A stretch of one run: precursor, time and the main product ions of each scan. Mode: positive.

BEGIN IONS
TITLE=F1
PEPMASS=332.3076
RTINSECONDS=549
89.9379 661
111.1163 569
143.9992 753
201.1332 999
201.8648 661
300.7146 630
313.1994 599
END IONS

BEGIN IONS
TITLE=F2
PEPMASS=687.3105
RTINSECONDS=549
121.0629 409
133.1043 378
151.0396 431
161.0996 401
215.1447 424
283.2216 356
353.2350 394
381.2982 590
445.2940 515
581.5574 416
613.2372 999
616.2435 363
634.2815 378
643.3350 431
667.1859 537
684.3143 416
684.3801 371
685.4638 575
END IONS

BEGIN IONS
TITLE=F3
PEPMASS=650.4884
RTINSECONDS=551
255.1777 367
289.0726 349
295.1779 390
374.2755 367
450.3140 508
465.2279 656
480.2340 443
501.2301 390
518.2354 408
522.3298 355
565.2454 999
566.2477 491
579.2682 496
634.2894 360
646.3530 349
647.4528 692
648.4387 709
648.5115 461
END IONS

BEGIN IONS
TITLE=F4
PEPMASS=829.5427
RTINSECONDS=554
153.0517 179
155.0673 182
213.0772 192
226.9588 226
316.1717 170
373.1869 248
387.2502 214
403.2479 189
417.2265 349
535.3103 214
591.3643 210
662.3921 179
753.4536 292
754.4649 201
781.4844 248
782.4895 217
796.5079 999
797.5123 817
END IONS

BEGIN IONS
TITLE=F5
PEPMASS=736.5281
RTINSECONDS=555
148.0899 506
158.9622 554
184.0891 795
250.0407 578
321.1950 518
375.2224 614
449.2754 626
476.2771 554
563.3488 518
568.1586 542
569.3650 542
598.4948 530
637.4126 578
651.3878 566
720.1642 542
734.4377 795
734.5023 999
734.5659 518
END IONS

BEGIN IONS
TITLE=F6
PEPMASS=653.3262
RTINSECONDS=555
378.2430 90
407.2969 95
452.3302 90
465.2263 261
466.2291 222
480.2573 111
506.2328 90
521.2533 157
522.2653 106
547.2301 111
558.2043 157
565.2430 999
566.2425 245
580.2654 102
649.4256 236
650.4348 102
651.2824 236
651.4203 228
END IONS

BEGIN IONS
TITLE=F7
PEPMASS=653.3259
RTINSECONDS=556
465.2272 248
466.2320 62
479.2408 65
480.2466 188
503.2455 157
504.2463 52
521.2510 107
522.2616 65
548.2404 49
565.2440 999
566.2440 421
567.2480 87
568.2482 54
580.2664 96
621.2684 58
649.4270 48
651.2869 66
651.4260 72
END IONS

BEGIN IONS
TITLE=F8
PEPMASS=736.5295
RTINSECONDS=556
124.0259 835
183.1178 802
193.0817 835
197.8084 786
228.1445 770
293.1195 786
300.2077 950
317.0963 770
403.2390 786
426.3922 802
517.2565 835
598.4807 802
607.2416 802
608.3896 818
651.3906 868
655.2416 917
731.1599 999
733.4529 868
END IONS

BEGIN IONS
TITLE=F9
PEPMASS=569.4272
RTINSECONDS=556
175.0359 634
205.8941 561
211.1529 512
214.1535 573
226.9522 597
227.1350 609
229.1037 512
250.3117 597
362.9394 999
392.7187 585
394.2662 536
407.1768 597
454.3788 524
465.2072 561
514.4139 536
524.2093 524
567.3325 658
567.4318 731
END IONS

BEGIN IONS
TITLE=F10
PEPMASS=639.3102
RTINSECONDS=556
407.2129 263
465.2229 374
491.2119 378
492.2040 465
503.2463 432
508.2776 251
531.2379 337
535.2690 366
536.2707 358
549.2520 354
552.2709 502
553.2700 395
579.2546 514
591.2570 329
621.2750 317
622.4639 271
637.2998 999
637.3589 366
END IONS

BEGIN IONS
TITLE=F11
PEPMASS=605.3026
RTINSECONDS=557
248.1474 144
459.2051 164
459.2506 155
460.2291 222
474.2461 184
475.2408 164
477.2282 162
486.2010 173
487.2519 182
503.2147 186
504.2200 260
531.2407 364
532.2415 269
533.2563 999
534.2548 492
589.4331 150
602.4074 159
603.4133 319
END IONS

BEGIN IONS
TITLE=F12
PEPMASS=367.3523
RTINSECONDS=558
109.1159 615
119.0831 602
130.0821 615
133.1026 897
145.1022 718
146.1039 641
147.1207 833
157.1021 999
165.0567 615
185.9864 628
201.1660 781
209.0849 833
213.1567 615
215.1860 628
241.2090 743
324.2237 833
327.1182 743
365.1687 615
END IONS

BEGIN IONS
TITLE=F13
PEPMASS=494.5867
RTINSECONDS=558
123.0440 737
149.1018 999
158.9626 704
190.1674 687
191.1814 868
194.0898 720
199.0168 753
234.1132 704
254.1488 901
302.2148 687
311.1501 884
319.2300 737
361.3262 753
428.2233 786
462.3535 769
476.2651 720
491.3926 769
492.3592 966
END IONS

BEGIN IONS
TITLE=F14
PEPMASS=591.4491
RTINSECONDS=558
140.1474 297
251.1042 303
328.3035 345
334.2472 381
335.2084 303
369.2966 696
411.3077 999
453.3349 327
532.2827 297
549.2548 375
550.2561 666
574.7924 315
579.3866 309
588.4507 369
589.3419 345
589.4084 464
589.7456 321
589.8616 297
END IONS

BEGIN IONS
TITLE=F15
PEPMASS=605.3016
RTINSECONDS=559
165.0941 170
189.0837 177
194.1620 207
265.1926 180
323.1783 177
339.2064 170
345.1440 180
405.3484 174
531.2401 478
532.2442 200
533.2504 999
534.2584 261
537.3379 174
601.6846 174
602.3987 421
602.4448 277
603.2487 197
603.4037 625
END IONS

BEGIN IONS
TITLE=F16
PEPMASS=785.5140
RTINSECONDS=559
226.9490 222
300.2151 197
303.1289 218
343.2307 260
363.1941 183
373.1926 264
385.2336 369
403.2477 236
413.2677 201
431.2790 204
461.2500 208
547.3364 215
548.3152 246
561.7801 183
752.4768 999
753.4842 383
781.5148 246
783.5120 355
END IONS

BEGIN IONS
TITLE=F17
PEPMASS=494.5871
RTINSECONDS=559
127.0361 556
193.0986 382
211.1764 417
219.1392 374
242.2797 382
254.1109 495
262.2195 382
270.2755 356
270.3134 547
330.2970 391
360.3288 504
380.1312 356
411.1949 374
428.2523 382
451.1767 382
454.3441 391
460.2892 443
492.5592 999
END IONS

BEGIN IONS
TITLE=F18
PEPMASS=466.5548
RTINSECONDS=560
155.0330 799
163.1550 599
177.1276 699
193.1207 614
221.0227 585
226.9494 599
265.9677 785
269.2132 628
315.1508 585
333.1241 614
361.1717 628
385.2374 999
386.2292 928
424.1973 628
430.8920 585
437.7600 785
463.2910 685
463.3856 685
END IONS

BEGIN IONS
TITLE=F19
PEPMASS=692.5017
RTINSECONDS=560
163.0788 128
168.0720 142
226.9516 126
277.0340 138
357.2432 126
385.2310 999
405.2284 166
417.3599 126
424.8975 166
461.2805 124
563.2766 126
671.5302 128
677.4734 140
689.4498 124
689.4614 194
689.4803 245
690.4278 189
690.4670 147
END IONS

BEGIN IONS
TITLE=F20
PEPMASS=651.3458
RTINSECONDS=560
459.2129 139
460.2343 218
485.2285 227
503.2513 209
515.2438 266
521.2669 177
531.2375 844
532.2360 297
533.2501 216
549.2502 999
550.2576 652
559.2347 616
560.2440 161
565.2437 288
605.2762 547
606.2792 151
647.4253 141
648.4326 192
END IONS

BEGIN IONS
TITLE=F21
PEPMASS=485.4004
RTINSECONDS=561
96.0886 374
171.0833 323
196.1108 438
243.1044 323
282.3255 388
385.2391 999
386.2433 446
389.2882 374
443.6587 460
450.6994 331
466.4065 403
482.3409 352
482.3549 503
482.5181 525
482.5575 359
483.3416 517
483.4142 403
483.5365 596
END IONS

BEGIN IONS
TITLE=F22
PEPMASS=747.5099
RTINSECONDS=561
185.0568 79
210.1886 80
226.9591 144
233.1917 83
278.0982 74
375.8290 82
385.2337 999
386.2405 150
388.2406 80
409.3329 79
438.1642 83
466.5182 74
535.3914 88
547.2535 87
675.3535 79
684.5071 80
745.4374 106
745.4803 103
END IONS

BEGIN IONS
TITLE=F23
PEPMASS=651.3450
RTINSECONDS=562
476.2202 201
477.2296 316
485.2300 316
486.2340 294
515.2424 328
516.2461 225
531.2394 837
532.2373 480
533.2627 313
535.2326 201
549.2465 999
550.2552 580
551.2595 323
559.2319 610
560.2332 206
605.2775 577
606.2776 313
649.4540 614
END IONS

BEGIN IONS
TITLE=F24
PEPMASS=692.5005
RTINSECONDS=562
133.1025 648
173.1302 571
226.9617 834
269.1645 670
314.1521 538
327.1799 604
330.1129 516
360.2121 516
385.2302 516
387.2376 538
393.2682 615
399.2081 999
415.3298 593
496.4796 604
585.3761 527
604.4609 560
636.8071 538
675.4521 527
END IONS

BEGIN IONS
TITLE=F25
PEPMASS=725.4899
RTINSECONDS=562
151.1502 628
159.1209 781
175.1364 628
297.1716 679
299.1449 999
299.2008 794
355.1987 602
359.2243 999
375.1737 653
387.2652 653
391.2856 910
418.6784 692
427.3102 628
447.2967 615
657.3898 640
721.4720 756
723.4572 884
723.4955 871
END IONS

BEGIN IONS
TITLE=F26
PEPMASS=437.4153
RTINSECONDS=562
148.0202 656
149.0218 701
161.0446 850
179.1788 895
181.1229 686
182.0805 760
226.2547 656
269.2200 746
270.1056 701
320.9073 790
363.3917 850
374.2645 746
391.3604 686
408.3955 731
416.8806 701
419.3985 746
420.3373 775
434.2849 999
END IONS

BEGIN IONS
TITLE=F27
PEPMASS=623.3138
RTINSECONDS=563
157.0623 190
403.2460 272
459.1970 223
461.1967 195
477.2317 351
478.2292 215
513.2448 203
535.2703 237
545.2558 999
546.2583 321
550.2651 277
564.2677 200
573.2513 559
574.2530 245
577.2720 193
605.2722 383
606.2767 247
621.2864 237
END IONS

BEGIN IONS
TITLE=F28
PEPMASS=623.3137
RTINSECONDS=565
213.1619 620
230.1624 518
333.2111 861
352.6973 555
385.2542 500
429.3400 500
487.2525 527
531.2518 749
532.2598 601
545.2613 990
546.2592 925
550.2615 574
551.2618 518
573.2682 592
578.3572 500
589.5426 565
605.2671 999
621.4486 722
END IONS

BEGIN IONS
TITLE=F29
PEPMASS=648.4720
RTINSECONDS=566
167.0800 518
229.0858 500
265.9804 481
273.1586 481
285.1610 537
339.2244 556
347.2954 481
353.2691 509
424.8980 509
475.3108 500
503.2413 697
559.2344 632
606.2754 622
608.6747 500
627.4297 622
645.4116 556
645.4664 528
646.4330 999
END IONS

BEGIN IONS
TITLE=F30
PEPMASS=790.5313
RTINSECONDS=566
213.1501 250
323.0957 245
378.2589 999
435.2249 525
436.2269 433
465.7742 255
466.2640 255
593.3172 306
593.3895 714
594.4042 398
595.4009 398
627.1655 240
655.4510 260
677.3243 270
701.5899 240
780.1472 240
787.4875 255
787.5994 316
END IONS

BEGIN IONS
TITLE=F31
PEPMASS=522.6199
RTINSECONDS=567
137.0735 702
184.8914 621
193.0821 580
218.0856 689
238.9979 594
270.3125 621
308.2467 648
331.2485 742
371.2094 635
373.3212 607
477.3208 594
479.2725 999
484.2325 648
506.3577 594
519.3736 986
519.8901 689
520.3893 621
520.5870 986
END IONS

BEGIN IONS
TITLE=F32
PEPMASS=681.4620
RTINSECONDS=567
160.1313 256
201.1250 188
246.1543 188
273.1556 218
343.2276 363
345.1659 188
403.2419 371
418.2583 218
420.2794 218
456.1737 192
467.1367 252
472.2907 218
532.4155 277
554.1362 209
570.5394 205
615.4443 192
666.1804 226
679.4725 999
END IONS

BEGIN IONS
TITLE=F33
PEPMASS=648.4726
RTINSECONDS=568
310.2065 395
327.1901 382
337.2694 382
375.2154 382
447.2792 541
509.3850 439
531.2350 618
549.2525 522
550.2566 999
559.2323 388
560.2354 407
605.2773 382
628.1228 401
645.2641 452
645.4363 783
646.2756 395
646.3611 395
646.4288 598
END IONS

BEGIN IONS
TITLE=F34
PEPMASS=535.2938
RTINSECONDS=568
147.0748 606
208.0989 542
221.0373 627
238.2509 510
312.1477 521
399.2613 531
405.2118 510
434.2015 542
434.2483 765
435.2480 893
447.2220 999
448.2384 553
502.2553 595
506.2309 797
507.2722 818
508.2812 957
533.2548 787
533.3886 680
END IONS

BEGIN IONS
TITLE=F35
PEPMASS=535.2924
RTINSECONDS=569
135.0702 329
163.0913 322
165.0950 303
203.1452 464
263.1611 335
338.1770 400
353.2206 393
432.4380 329
435.2520 387
447.2115 799
460.3914 316
506.2398 419
507.2758 999
508.2803 387
532.9760 367
533.2600 432
533.3617 748
533.3944 516
END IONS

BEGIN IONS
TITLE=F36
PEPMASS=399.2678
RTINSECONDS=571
121.0654 108
147.0483 98
181.1039 98
192.0988 98
219.2163 93
237.1649 124
247.2423 95
256.2216 104
273.1172 104
283.2446 95
314.9281 95
343.0583 97
381.3126 100
381.3598 117
383.4011 95
397.2346 134
397.3271 999
397.4586 204
END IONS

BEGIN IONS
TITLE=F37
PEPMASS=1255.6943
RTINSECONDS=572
184.0996 471
186.0597 471
226.9584 689
344.2277 574
447.0815 574
542.3620 574
544.3288 655
571.3102 999
635.4562 517
638.3188 735
651.4175 517
684.1838 586
837.4145 609
927.4720 551
941.4802 563
1037.5256 482
1052.5059 551
1221.3979 528
END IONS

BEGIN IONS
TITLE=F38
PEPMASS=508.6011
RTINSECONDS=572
137.0968 688
227.2281 701
232.0683 753
239.1487 636
252.8813 584
266.0453 571
284.2914 999
303.9052 623
304.1412 740
395.8328 636
399.2593 610
447.3211 584
474.3603 999
484.3245 895
493.4812 584
505.8116 688
506.4002 688
506.5638 753
END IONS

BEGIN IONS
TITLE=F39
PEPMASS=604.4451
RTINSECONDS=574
167.0850 734
204.1645 626
243.1753 614
245.1218 698
256.1480 626
266.1768 999
362.9698 638
365.3128 614
397.3187 614
404.0347 734
427.3091 662
487.3244 638
533.2375 843
543.4092 614
601.2924 747
601.3779 650
601.4177 867
602.4075 759
END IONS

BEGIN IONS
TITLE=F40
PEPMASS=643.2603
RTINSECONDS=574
105.0713 558
414.2385 540
495.1805 720
504.1834 594
519.1991 603
521.1956 522
537.2066 567
539.2370 513
549.1987 747
550.1959 684
565.2039 882
566.2142 829
584.2204 999
593.1969 648
625.2119 882
627.2299 855
640.4076 819
641.4056 945
END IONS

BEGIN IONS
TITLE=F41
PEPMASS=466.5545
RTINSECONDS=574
123.1167 529
138.1051 576
156.1366 999
168.0639 540
174.2076 693
175.1729 576
227.2040 729
376.8281 764
397.3028 635
399.3653 635
400.2561 553
427.3579 881
428.3636 646
446.3718 987
462.1776 576
463.2860 588
463.2940 553
464.3391 952
END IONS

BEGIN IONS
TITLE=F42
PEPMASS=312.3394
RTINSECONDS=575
100.0773 217
107.9631 191
115.9657 310
133.9830 204
150.1411 213
153.1652 183
156.9914 272
248.1409 234
271.2771 221
273.1314 196
278.1143 234
285.7123 187
289.6818 353
293.2798 289
295.3008 208
303.6831 238
310.1922 196
310.3085 999
END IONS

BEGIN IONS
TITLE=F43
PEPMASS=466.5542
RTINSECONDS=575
102.0559 246
121.0302 256
137.1363 309
151.0715 466
156.1379 534
289.2924 251
293.1060 272
313.2666 324
399.2483 999
400.2513 314
410.3589 293
423.1521 372
427.3598 298
428.3593 340
445.7943 283
446.3676 319
449.3618 251
464.9133 267
END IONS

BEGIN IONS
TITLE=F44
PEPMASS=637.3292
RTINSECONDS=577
407.2284 281
408.2236 300
476.2317 292
477.2294 540
490.2139 281
503.2417 418
504.2534 303
509.3226 270
535.2752 629
545.2557 914
546.2561 707
547.2668 307
563.2697 285
564.2675 910
565.2785 692
573.2521 999
574.2508 633
619.2862 285
END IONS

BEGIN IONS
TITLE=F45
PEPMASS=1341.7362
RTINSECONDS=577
158.9601 661
183.1068 540
205.0843 634
226.9561 999
285.0336 648
343.0841 594
354.2089 567
527.2719 783
622.3363 553
627.3069 580
659.5032 567
727.3455 675
751.3593 621
774.6327 675
801.5875 553
864.7682 567
1063.5880 594
1154.2655 553
END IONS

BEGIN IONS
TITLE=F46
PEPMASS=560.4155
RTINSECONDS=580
109.0618 702
152.9953 729
155.0873 661
159.1180 702
215.0749 729
253.0521 864
354.2177 688
369.7040 796
377.7598 715
389.2993 810
418.1931 742
448.3316 675
493.3573 823
540.3427 688
557.2877 715
557.3999 971
558.3972 999
558.5630 850
END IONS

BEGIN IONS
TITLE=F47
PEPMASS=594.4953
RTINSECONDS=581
177.1173 736
184.0864 749
184.8926 696
210.0994 696
254.1398 710
274.1304 670
279.2613 657
320.6936 670
350.2542 657
388.8529 762
457.0976 789
511.2699 696
521.3853 657
575.8293 657
591.3546 815
591.4285 841
592.4236 946
592.4639 999
END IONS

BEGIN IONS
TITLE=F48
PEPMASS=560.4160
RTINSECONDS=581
172.9784 602
185.1328 643
189.1264 643
217.1115 643
270.9568 629
288.9177 615
347.1810 739
347.2255 657
385.1221 671
387.2535 766
448.2642 999
459.2487 684
489.3001 643
524.3635 657
541.3669 752
557.3962 643
557.5673 643
558.2677 629
END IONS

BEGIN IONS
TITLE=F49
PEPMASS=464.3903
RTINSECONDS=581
159.1110 281
189.1619 281
200.1643 264
216.1479 264
226.9618 322
242.2132 706
244.2541 270
270.2418 362
297.1958 264
339.1043 270
341.2147 322
368.1417 287
397.3596 322
399.2526 999
400.2521 448
424.3302 276
445.3279 270
446.3336 276
END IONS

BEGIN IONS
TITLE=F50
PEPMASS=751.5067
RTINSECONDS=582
117.0572 439
234.1501 495
277.2032 607
291.1986 476
293.1818 495
356.2386 448
378.3142 495
421.2438 597
455.1468 476
471.2384 962
495.2376 560
606.6993 467
608.3326 457
665.4047 523
710.3802 597
747.5251 457
748.4993 999
749.4982 915
END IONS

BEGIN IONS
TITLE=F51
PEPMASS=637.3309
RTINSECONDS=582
459.2164 127
473.2299 103
485.2335 94
499.2165 87
503.2447 119
545.2564 645
546.2592 335
549.2835 85
559.2720 999
560.2750 488
561.2773 87
573.2481 183
578.2868 101
587.2650 278
588.2709 135
619.2922 958
620.2953 381
621.2954 108
END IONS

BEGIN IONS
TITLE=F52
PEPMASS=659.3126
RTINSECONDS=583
350.2730 375
527.2136 468
537.2262 502
539.2035 361
539.2338 370
569.2644 560
583.2640 478
585.2498 999
587.2606 443
599.2622 794
600.2684 989
601.2661 361
610.2546 419
613.2443 648
627.2582 872
628.2666 609
641.2705 882
642.2828 629
END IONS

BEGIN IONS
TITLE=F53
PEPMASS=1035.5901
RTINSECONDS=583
659.2869 999
660.2897 519
661.2899 204
662.2938 44
END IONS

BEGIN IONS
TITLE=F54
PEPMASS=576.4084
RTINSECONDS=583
141.0657 361
171.1122 347
206.1377 312
262.2587 425
293.1411 347
298.2191 333
370.9038 319
399.2502 411
515.3234 411
536.3228 319
540.3721 432
558.4749 326
573.3989 489
573.4500 999
573.9186 340
574.2691 368
574.4594 765
574.7604 312
END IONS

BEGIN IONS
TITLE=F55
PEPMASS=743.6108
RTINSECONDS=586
109.0660 78
123.0550 89
127.0450 78
150.0875 76
223.0359 73
293.1334 92
294.9386 73
361.2319 75
365.2903 73
367.3218 254
368.3293 125
399.2498 999
400.2511 329
401.2472 102
471.3787 78
676.4702 89
741.5013 96
741.6454 105
END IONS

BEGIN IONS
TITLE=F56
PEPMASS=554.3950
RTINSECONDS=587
105.0653 434
123.0882 391
237.2324 469
320.1374 417
365.1498 400
390.1837 391
427.3549 400
477.3386 426
488.5339 434
511.7146 426
522.4574 417
542.3852 521
544.8861 417
551.3478 999
551.6397 608
551.8940 678
552.2719 408
552.3760 929
END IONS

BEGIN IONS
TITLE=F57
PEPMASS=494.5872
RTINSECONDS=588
172.1154 525
182.0826 608
196.9084 577
199.1571 566
211.8592 525
226.9517 999
239.2349 536
272.9515 577
282.1447 566
288.9226 639
336.3338 742
397.3388 536
401.6744 536
429.3304 731
491.2481 556
491.3277 731
492.3133 680
492.5464 680
END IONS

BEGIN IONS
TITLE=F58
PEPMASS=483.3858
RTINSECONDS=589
139.1104 185
154.1693 218
184.1292 172
209.1654 189
216.1532 222
238.0390 168
292.1564 222
311.3010 193
330.1232 201
339.0815 227
362.3523 172
371.3935 180
389.3778 172
413.2755 172
415.3413 172
449.4337 290
480.5467 999
481.5563 487
END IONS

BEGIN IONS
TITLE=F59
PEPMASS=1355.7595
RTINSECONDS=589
449.0485 614
465.2033 676
585.3317 999
625.8954 738
641.3135 692
652.3317 876
659.4720 707
702.3915 661
705.4908 630
742.3417 645
761.4291 645
837.4338 861
851.4509 738
887.9192 645
1109.8673 768
1127.5930 661
1140.8022 630
1334.0033 738
END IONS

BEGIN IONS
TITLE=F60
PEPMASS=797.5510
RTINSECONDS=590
170.0539 333
221.1765 304
245.1938 298
263.1319 304
315.2036 345
404.7235 304
421.2349 263
421.3043 333
522.3527 286
539.3121 310
572.1952 275
592.8087 339
597.2894 292
754.0397 298
768.3987 263
793.5483 497
795.3901 999
795.4970 637
END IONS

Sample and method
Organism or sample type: Cyanobacteria
Mass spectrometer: maXis
Preparation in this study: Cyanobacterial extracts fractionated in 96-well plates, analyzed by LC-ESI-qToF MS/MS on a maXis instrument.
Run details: method: LC-ESI-qToF MS/MS, maXis
Title: Cyanobacteria
